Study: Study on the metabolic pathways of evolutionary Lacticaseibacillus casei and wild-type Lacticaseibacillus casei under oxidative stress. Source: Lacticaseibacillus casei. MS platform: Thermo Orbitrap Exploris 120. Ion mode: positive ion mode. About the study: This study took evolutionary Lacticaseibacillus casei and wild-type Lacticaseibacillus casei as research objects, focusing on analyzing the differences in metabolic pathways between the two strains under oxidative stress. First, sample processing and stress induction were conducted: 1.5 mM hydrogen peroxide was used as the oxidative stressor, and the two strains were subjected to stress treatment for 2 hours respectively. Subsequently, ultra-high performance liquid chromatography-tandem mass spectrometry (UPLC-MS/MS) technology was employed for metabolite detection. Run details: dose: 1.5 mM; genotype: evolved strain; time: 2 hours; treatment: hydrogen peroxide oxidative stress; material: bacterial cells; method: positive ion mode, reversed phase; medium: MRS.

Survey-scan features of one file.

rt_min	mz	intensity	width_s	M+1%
0.95	442.9759	2.0e6	2	-
0.95	260.1239	2.0e6	3	-
0.95	306.1658	1.9e6	2	-
0.95	251.1137	1.9e6	2	-
0.95	435.1721	1.9e6	2	-
0.95	163.5948	1.9e6	2	-
0.95	517.2253	1.8e6	3	-
0.95	379.0984	1.8e6	1	-
0.95	229.0817	1.7e6	2	-
0.95	377.1667	1.7e6	2	-
0.95	333.1771	1.7e6	2	-
0.96	217.1182	1.0e7	4	12
0.96	303.1662	8.5e6	2	12
0.96	308.0212	7.8e6	2	25
0.96	277.0852	4.8e6	2	-
0.96	212.0077	4.7e6	2	-
0.96	159.1128	4.7e6	2	-
0.96	230.1862	4.5e6	1	-
0.96	227.1025	4.0e6	4	-
0.96	521.2205	3.1e6	2	27
0.96	195.1233	3.1e6	2	-
0.96	416.1959	2.7e6	2	45
0.96	263.6527	2.2e6	2	-
0.96	188.1155	2.1e6	2	-
0.96	300.1192	2.1e6	2	-
0.96	407.0446	2.1e6	2	-
0.96	341.6851	2.0e6	2	-
0.96	269.1132	1.8e6	1	-
0.96	178.5999	1.7e6	2	-
0.96	436.9847	1.7e6	2	-
0.96	337.1604	2.5e6	3	-
0.96	393.9829	1.8e6	2	-
0.97	216.1231	2.2e6	5	-
0.97	335.9773	2.0e6	3	-
0.97	351.1763	2.0e6	5	-
0.97	153.0407	8.3e6	2	-
0.97	476.1987	7.4e6	2	19
0.97	233.1495	4.5e6	4	-
0.97	269.1608	3.9e6	3	-
0.97	356.6905	3.1e6	3	-
0.97	322.0770	2.0e6	2	-
0.97	472.2153	2.0e6	2	-
0.98	158.0924	1.1e7	2	8
0.98	242.9825	3.9e6	3	-
0.98	230.1135	3.6e6	3	-
0.98	568.0230	2.1e6	1	-
0.98	375.9962	6.7e6	2	14
0.98	338.1824	2.9e6	2	21
0.98	236.1158	2.2e6	2	-
0.98	285.6533	1.0e7	3	-
0.98	136.0757	6.7e6	3	-
0.98	505.0388	5.8e6	2	19
0.98	256.6449	3.8e6	2	-
0.98	427.7091	3.0e6	3	47
0.98	330.9984	2.7e6	2	-
0.98	303.1452	2.1e6	2	-
0.98	538.1812	1.9e6	2	-
0.99	361.1718	9.4e6	2	18
0.99	229.9746	7.0e6	3	-
0.99	271.0011	6.4e6	3	-
0.99	313.0117	6.4e6	2	12
0.99	442.0543	5.9e6	2	18
0.99	133.5147	5.4e6	3	-
0.99	294.1812	5.2e6	2	-
0.99	359.0174	4.0e6	2	13
0.99	147.5942	3.8e6	2	-
0.99	282.1183	3.7e6	3	-
0.99	633.0739	3.2e6	1	30
0.99	558.2519	3.0e6	2	-
0.99	224.9956	2.4e6	3	-
0.99	278.0658	2.2e6	1	-
0.99	180.1362	1.9e6	2	-
0.99	359.1561	1.8e6	7	23
0.99	329.1822	1.8e6	2	-
0.99	289.1394	3.2e6	2	15
1.00	90.0550	9.2e6	7	5
1.00	74.0965	2.5e6	2	-
1.00	258.1448	2.3e6	2	-
1.00	213.1233	1.3e7	6	10
1.00	275.1714	6.6e6	2	15
1.00	331.6625	2.9e6	3	52
1.00	246.9774	1.7e6	3	-
1.01	113.0346	1.1e7	2	5
1.01	245.0768	8.1e6	2	12
1.01	486.2309	4.9e6	3	25
1.01	216.0979	1.7e6	2	-
1.01	314.0919	2.4e6	2	-
1.02	322.1432	4.7e6	3	18
1.02	331.1977	3.7e6	2	-
1.02	283.1290	3.2e6	2	16
1.02	408.1979	2.0e6	5	-
1.02	237.1346	8.0e6	2	13
1.02	297.1082	6.1e6	2	13
1.02	326.1236	4.4e6	3	16
1.02	188.1156	3.5e6	2	21
1.02	195.1232	3.0e6	4	-
1.02	389.2394	2.2e6	2	-
1.03	173.1159	4.9e6	2	16
1.03	414.1978	4.1e6	3	20
1.03	345.2245	2.2e6	2	-
